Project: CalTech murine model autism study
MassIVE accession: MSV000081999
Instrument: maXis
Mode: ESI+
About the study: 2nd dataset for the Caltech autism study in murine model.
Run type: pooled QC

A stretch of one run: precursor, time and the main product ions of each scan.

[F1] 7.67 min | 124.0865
124.085 59
123.090 42
123.055 100

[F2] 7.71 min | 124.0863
124.087 100
79.042 21

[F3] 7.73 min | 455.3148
420.220 68
411.206 63
409.203 65
381.024 68
337.196 85
331.216 100
321.991 83
236.149 63
221.074 75
144.102 68

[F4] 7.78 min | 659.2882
659.287 100
657.482 2
657.222 2
644.594 2
639.313 2
502.695 2
494.308 2
144.066 2
142.941 2
123.044 2

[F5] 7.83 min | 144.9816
144.979 100
131.979 7
123.963 12
121.969 43
117.980 32
117.961 7
116.972 11

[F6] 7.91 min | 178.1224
178.124 100
155.971 5
148.088 7
137.112 8
121.062 11
119.049 28

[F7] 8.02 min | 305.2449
305.241 100
303.266 10
285.910 9
212.237 8
151.941 14
149.131 10
133.100 8
98.038 16
81.062 10
80.946 8

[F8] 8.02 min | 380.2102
378.252 23
358.185 17
357.192 100
339.187 68
291.189 17
203.017 17
198.997 25
189.005 58
185.005 21
174.988 15

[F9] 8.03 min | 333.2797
333.275 100
314.107 8
277.078 8
251.199 9
189.162 10
167.114 7
149.130 7
135.115 16
121.100 20
107.084 8

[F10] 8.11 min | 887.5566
843.952 6
629.542 8
628.535 33
627.535 100
627.366 5
626.957 5
341.313 17
287.231 6
184.073 17
95.081 7

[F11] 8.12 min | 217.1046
217.106 100
205.916 6
201.086 3
175.987 6
174.954 4
169.951 10
153.933 4
151.940 18
134.926 5
133.930 6

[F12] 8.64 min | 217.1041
217.102 100
201.065 5
176.953 9
175.130 9
173.979 7
161.058 13
153.935 10
151.941 14
81.070 14
